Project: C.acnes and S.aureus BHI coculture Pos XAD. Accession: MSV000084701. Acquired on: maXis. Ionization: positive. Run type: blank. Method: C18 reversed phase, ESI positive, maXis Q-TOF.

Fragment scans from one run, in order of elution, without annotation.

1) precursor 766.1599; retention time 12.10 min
766.1580|100;361.0236|6;358.0685|6;355.0685|8;305.0220|10;301.0593|9;299.0601|18;225.0546|6;224.0589|7;223.0607|11

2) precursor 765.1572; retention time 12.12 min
765.1580|100;357.0713|9;356.0645|6;355.0713|11;301.0591|9;300.0637|12;299.0620|15;285.0092|8;224.0640|8;223.0633|15

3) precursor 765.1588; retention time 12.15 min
765.1567|100;373.0926|7;357.0675|14;356.0734|14;355.0721|12;301.0539|9;300.0606|15;299.0632|13;224.0623|11;223.0630|19

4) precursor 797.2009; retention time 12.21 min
797.2017|73;795.2046|100;375.0709|7;359.0350|11;357.0605|8;285.9546|6;277.0812|5;237.0807|17;214.9890|8;192.9543|6

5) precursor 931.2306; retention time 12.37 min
931.2336|100;929.2390|76;915.7755|6;521.1549|7;450.1168|8;373.0916|6;372.0972|5;363.0264|10;359.0680|11;356.0729|9

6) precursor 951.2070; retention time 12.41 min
616.1479|10;615.1475|16;543.1174|27;542.1197|34;541.1237|100;507.1010|13;468.0997|13;467.1020|35;434.0816|11;433.0751|31

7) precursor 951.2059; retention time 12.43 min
616.1392|14;615.1396|25;544.1169|12;543.1180|28;542.1228|55;541.1205|100;507.0923|14;469.0982|11;467.1003|35;433.0756|44

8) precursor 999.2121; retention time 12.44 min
931.2227|40;930.2297|45;929.2218|60;615.1435|24;543.1206|28;542.1162|41;541.1178|100;467.1031|24;434.0774|26;433.0726|75

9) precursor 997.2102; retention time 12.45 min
932.2286|26;931.2285|49;930.2328|53;929.2271|45;615.1411|19;542.1207|31;541.1223|100;507.0921|24;467.1015|33;433.0764|42

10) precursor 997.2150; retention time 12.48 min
932.2153|23;931.2407|30;930.2344|42;929.2254|62;543.1242|40;542.1190|49;541.1210|100;467.1010|40;434.0799|25;433.0768|63

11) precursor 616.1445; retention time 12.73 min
359.0671|49;358.0691|86;357.0680|100;356.0720|41;301.0612|62;287.0075|49;286.0110|41;241.0932|78;240.0974|39;239.0963|54

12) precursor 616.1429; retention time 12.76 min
359.0646|63;358.0697|100;357.0678|90;302.0593|61;301.0609|94;287.0100|60;241.0929|83;240.0962|65;239.0953|66;167.0578|79

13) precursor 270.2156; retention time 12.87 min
227.1491|18;226.1424|63;225.1601|100;224.1239|14;207.1496|15;179.1117|9;169.0869|18;168.1025|25;167.1217|22;140.1116|19

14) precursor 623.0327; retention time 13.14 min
623.0309|100;558.0164|30;541.0095|14;540.0038|95;477.9876|38;475.9926|20;455.9879|17;415.9717|16;393.9711|19;351.9593|12

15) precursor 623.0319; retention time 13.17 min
623.0314|100;558.0159|33;540.0059|94;477.9879|40;475.9955|21;455.9839|16;415.9737|13;413.9770|15;393.9690|20;331.9522|12

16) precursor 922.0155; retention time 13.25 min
922.0118|100;795.5026|6;751.7305|6;622.0401|23;274.0883|8;250.9342|6;229.1544|16;200.1449|6;197.0408|6;186.0797|7

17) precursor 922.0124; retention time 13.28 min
922.0112|100;817.1342|8;672.9770|6;651.3052|6;622.0215|25;434.2433|5;395.9154|5;274.0938|12;226.0819|6;114.0597|6

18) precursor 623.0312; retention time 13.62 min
623.0315|100;558.0175|34;541.0068|13;540.0054|96;477.9881|38;475.9946|23;455.9893|19;415.9721|15;413.9755|15;393.9720|23

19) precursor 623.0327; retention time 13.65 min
623.0327|87;558.0149|34;540.0054|100;477.9893|40;475.9947|22;455.9859|21;415.9720|14;413.9751|14;393.9718|24;331.9533|10
